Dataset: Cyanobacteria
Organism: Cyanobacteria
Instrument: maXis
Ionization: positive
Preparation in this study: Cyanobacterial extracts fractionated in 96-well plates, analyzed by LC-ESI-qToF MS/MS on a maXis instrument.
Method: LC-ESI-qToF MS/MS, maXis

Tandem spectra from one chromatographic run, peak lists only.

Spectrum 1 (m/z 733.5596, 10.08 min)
S [40-100%]: 109.1021, 185.0870, 191.0711, 194.1973, 226.9496, 235.1341, 313.2748, 318.1735, 322.8722, 324.6659, 329.2027, 343.2119, 354.0939, 430.9230, 438.1826, 451.3757, 460.9417, 477.1790, 489.3917, 494.5699, 507.4097, 522.5988, 568.9089, 569.5735, 594.4377, 685.1450, 731.5223, 731.5382

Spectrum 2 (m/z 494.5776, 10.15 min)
S [40-100%]: 158.9607, 226.9537, 242.2835, 243.2915, 453.7778, 492.5468
M [10-40%]: 109.0980, 117.9649, 161.9710, 189.9672, 213.1763, 228.1420, 234.1802, 240.2789, 252.7556, 253.0847, 256.0467, 270.3189, 271.3237, 288.9215, 294.9440, 304.0970, 337.1313, 379.9196, 391.2576, 426.2899, 477.3141, 480.8287

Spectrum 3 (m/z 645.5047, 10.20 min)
S [40-100%]: 98.0728, 118.0987, 217.1042, 226.9521, 233.0636, 320.8600, 369.1485, 424.8975, 440.1586, 442.8691, 466.2278, 482.5266, 490.2411, 499.9280, 575.1425, 611.9314, 612.4484, 623.2700, 626.5180, 628.3073, 642.5165, 642.6275, 643.4095, 643.5358
M [10-40%]: 530.5169, 643.4705

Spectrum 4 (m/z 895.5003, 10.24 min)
S [40-100%]: 270.9874, 583.2526, 584.2564, 807.3932, 877.4641, 878.4706, 893.4715
M [10-40%]: 168.9530, 242.9937, 286.9825, 288.9989, 401.0518, 471.1194, 493.3575, 508.5839, 585.2515, 586.2583, 655.2723, 656.2733, 670.2977, 711.3355, 755.3632, 766.3782, 767.3651, 795.3804, 808.3914, 875.4493, 879.4722

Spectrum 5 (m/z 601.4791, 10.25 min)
S [40-100%]: 219.1734, 226.9528, 248.8420, 251.0913, 262.9186, 263.1284, 264.2755, 301.2239, 323.1157, 331.8402, 346.2750, 352.8149, 362.9479, 387.2578, 400.7970, 431.9121, 436.4854, 461.2114, 468.8060, 489.1898, 490.8107, 529.2244, 535.3391, 559.5580, 583.3663, 584.4697, 598.4084, 599.3141

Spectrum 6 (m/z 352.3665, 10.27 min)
S [40-100%]: 100.0764, 314.1882
M [10-40%]: 175.0538, 183.1000, 203.0845, 226.9472, 279.1548, 310.3466, 320.3290, 350.1610

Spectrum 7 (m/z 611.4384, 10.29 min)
S [40-100%]: 103.0529, 156.9506, 226.9467, 234.1555, 240.9019, 275.8762, 284.2708, 284.2976, 338.3411, 371.2427, 376.1083, 405.9633, 411.8579, 441.1612, 442.8721, 448.0966, 506.3730, 525.8277, 537.5732, 565.8088, 566.9785, 576.3840, 576.8713, 592.6365, 606.2842, 608.8984, 609.0870, 609.9223

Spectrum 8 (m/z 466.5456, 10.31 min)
S [40-100%]: 111.0560, 226.9548, 242.2861, 270.3094, 329.2421, 352.4219, 361.2245, 434.2053, 448.6865, 450.7245, 460.5185, 463.3065, 463.7844, 464.3334, 464.5221
M [10-40%]: 215.2553, 329.1194, 333.2728, 442.1523, 450.1375

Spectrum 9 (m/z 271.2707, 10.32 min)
S [40-100%]: 95.0811, 117.0868, 131.1078, 135.0072, 137.1333, 156.1813, 159.1369, 161.0907, 181.1637, 187.1118, 213.0943, 246.8618, 255.2541

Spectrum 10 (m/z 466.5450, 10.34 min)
S [40-100%]: 196.9521, 214.1562, 222.2391, 329.1376, 345.8415, 366.9044, 400.8084, 401.0873, 427.2925, 429.2485, 445.2751, 445.3381, 463.2643, 463.7783, 464.1057

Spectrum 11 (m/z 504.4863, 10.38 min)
S [40-100%]: 141.0522, 172.9696, 184.8899, 193.0896, 200.9626, 227.0309, 227.9643, 233.1974, 242.2844, 252.8880, 254.8664, 282.2749, 312.3264, 320.8664, 362.9472, 371.1620, 388.8681, 439.1825, 459.3024, 467.2339, 481.2557, 488.2827, 501.3442, 502.4004, 502.4783
M [10-40%]: 284.2950, 439.1428, 501.5170

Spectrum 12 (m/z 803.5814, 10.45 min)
S [40-100%]: 226.9552, 519.2966, 525.3433
M [10-40%]: 101.0272, 132.9648, 133.1002, 151.1526, 214.1597, 243.0798, 250.2600, 267.2770, 301.2180, 312.8270, 327.2173, 349.1399, 362.9299, 428.0961, 430.9168, 498.8972, 520.2891, 526.3400, 527.3515, 711.7489, 767.3052, 769.0479, 787.5773, 801.5905, 802.0783
